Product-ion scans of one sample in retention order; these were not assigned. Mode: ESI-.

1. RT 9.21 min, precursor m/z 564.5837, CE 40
```
56.0337 39
78.9579 108
152.9963 26
168.0442 28
224.0693 72
279.2011 26
279.2332 828
300.9750 39
504.2326 21
504.3102 999
```

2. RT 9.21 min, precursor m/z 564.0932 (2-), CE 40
```
78.9580 50
168.0444 21
224.0690 64
279.1844 20
279.2014 28
279.2332 656
300.9764 55
504.1870 21
504.2311 32
504.3102 999
```

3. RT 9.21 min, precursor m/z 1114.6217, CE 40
```
279.2359 713
300.9926 834
400.9697 313
430.7797 372
595.3011 999
625.4793 355
846.6127 374
927.3333 349
```

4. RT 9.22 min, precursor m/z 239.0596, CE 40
```
74.9897 53
91.0209 73
102.9555 45
149.0107 28
207.0000 23
222.9933 30
223.0049 45
223.0281 999
```

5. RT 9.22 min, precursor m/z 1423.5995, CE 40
```
112.9845 999
173.9476 246
184.8631 212
240.8171 217
248.9601 736
300.9714 682
301.0139 404
447.7281 260
674.1944 210
683.2132 235
```

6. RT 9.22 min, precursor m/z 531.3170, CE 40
```
80.1058 310
198.1290 309
213.7654 439
279.2369 999
281.2550 308
300.9367 311
300.9947 823
303.2360 599
341.8337 285
353.2634 304
374.6502 342
387.4776 347
```

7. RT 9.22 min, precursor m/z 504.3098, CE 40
```
78.9579 144
152.9952 30
168.0421 30
224.0690 84
279.2331 999
300.9778 31
504.3102 511
```

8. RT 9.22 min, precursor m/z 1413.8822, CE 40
```
110.1053 61
112.9843 97
214.1854 999
300.9990 258
739.6935 71
791.2612 62
```

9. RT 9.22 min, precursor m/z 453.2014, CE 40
```
112.9845 999
180.9725 222
185.0798 34
223.1499 61
248.9603 399
255.2362 29
256.2365 74
301.0034 26
316.9523 42
437.1760 27
453.2021 544
```

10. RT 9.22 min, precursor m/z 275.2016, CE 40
```
57.0560 27
63.9833 28
98.9200 33
140.9958 43
153.8027 26
206.8969 29
206.9890 70
214.9947 50
226.9948 50
231.2129 68
235.0023 60
254.9879 61
275.2017 999
```

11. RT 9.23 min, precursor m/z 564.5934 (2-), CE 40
```
78.9579 77
152.9952 28
168.0422 24
224.0688 77
242.0797 21
279.2329 958
300.9944 53
504.3098 999
```

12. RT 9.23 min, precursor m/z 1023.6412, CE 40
```
110.9586 165
128.8953 166
262.0988 174
279.2329 742
300.9963 509
504.3076 999
699.4380 153
```

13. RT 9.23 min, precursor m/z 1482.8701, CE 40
```
112.9837 242
300.9245 180
300.9866 999
301.0421 242
379.0989 123
386.3199 122
450.5335 129
717.3948 206
```

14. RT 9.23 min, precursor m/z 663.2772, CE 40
```
61.8907 99
91.9536 79
102.8766 83
152.9971 230
279.2363 157
300.9955 999
565.5941 86
595.2978 258
```

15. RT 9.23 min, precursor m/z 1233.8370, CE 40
```
85.8629 62
205.2007 69
255.2317 343
279.2329 919
300.9613 117
301.0024 348
344.9992 71
711.5137 104
714.5080 999
814.2661 88
```

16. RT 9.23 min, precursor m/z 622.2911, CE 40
```
102.9569 314
235.0660 101
300.9642 478
301.0080 999
308.1108 122
```

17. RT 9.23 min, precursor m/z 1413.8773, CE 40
```
112.9840 206
113.0664 120
215.9273 186
215.9524 999
300.9714 215
301.0080 203
729.5323 130
925.0049 117
1293.5463 137
```

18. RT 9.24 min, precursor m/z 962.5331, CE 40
```
112.9858 216
115.9074 174
215.9234 832
215.9502 999
272.0992 178
300.9883 574
448.7393 253
818.8376 230
```

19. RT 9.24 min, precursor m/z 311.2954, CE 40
```
118.9651 90
146.9603 565
149.0965 102
174.9554 999
183.0135 45
223.0017 34
242.9438 71
250.9961 32
290.9915 47
300.9715 62
301.0147 38
311.2956 890
```

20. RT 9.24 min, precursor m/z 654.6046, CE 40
```
105.0130 82
115.1272 82
127.1585 87
196.7961 101
300.9696 158
301.0271 176
309.3184 157
413.7732 106
521.8794 109
654.6042 999
```

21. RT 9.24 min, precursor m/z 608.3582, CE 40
```
89.0233 999
301.0053 612
504.3169 184
```

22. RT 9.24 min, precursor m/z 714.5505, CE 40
```
59.0129 24
78.9577 123
140.0118 44
152.9969 55
255.2052 23
255.2330 718
279.2011 37
279.2330 999
301.0069 60
452.2822 24
458.2755 22
```

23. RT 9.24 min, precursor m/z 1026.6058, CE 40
```
279.2373 225
299.1364 65
300.9915 999
507.2814 303
560.8438 79
716.2807 137
716.4279 201
993.6561 69
```

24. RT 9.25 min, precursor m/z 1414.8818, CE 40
```
112.9841 237
142.8214 137
150.0578 161
300.9839 999
420.3667 169
702.2809 163
710.6365 311
```

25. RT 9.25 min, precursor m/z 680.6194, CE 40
```
59.0130 199
64.9870 104
280.7297 123
281.2509 299
282.2521 256
300.9690 340
301.0109 396
337.3493 181
383.3576 247
396.4891 137
397.1393 444
398.1420 228
409.2356 140
415.1512 165
416.1529 237
680.6205 999
```

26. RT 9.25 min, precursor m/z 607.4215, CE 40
```
50.9975 234
53.0212 267
83.0207 284
277.8279 317
300.9920 999
```

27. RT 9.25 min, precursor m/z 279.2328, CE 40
```
279.1401 10
279.1833 24
279.2003 31
279.2330 999
```

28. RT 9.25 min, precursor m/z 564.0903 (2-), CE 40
```
78.9578 67
152.9949 24
168.0418 28
224.0690 83
279.2330 976
300.9789 31
504.3100 999
```

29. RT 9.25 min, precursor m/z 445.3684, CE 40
```
81.0334 195
104.9529 36
116.9186 20
120.9104 20
123.0440 589
180.0075 23
300.9875 203
433.2496 18
441.0461 20
445.3699 999
```

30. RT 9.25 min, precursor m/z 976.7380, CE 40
```
73.0388 80
78.9584 158
182.8928 78
236.2587 84
255.2365 307
279.2329 999
300.9843 457
428.7286 103
588.5773 103
710.7693 179
976.7390 644
```

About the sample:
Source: Triticum aestivum
MS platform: Thermo Q Exactive HF-X Orbitrap
Preparation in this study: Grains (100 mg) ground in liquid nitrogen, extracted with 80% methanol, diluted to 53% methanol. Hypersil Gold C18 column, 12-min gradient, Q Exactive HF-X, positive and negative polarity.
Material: grain
Method: negative polarity, C18
Strain: Zhoumai 22
Extract: 80% methanol
Run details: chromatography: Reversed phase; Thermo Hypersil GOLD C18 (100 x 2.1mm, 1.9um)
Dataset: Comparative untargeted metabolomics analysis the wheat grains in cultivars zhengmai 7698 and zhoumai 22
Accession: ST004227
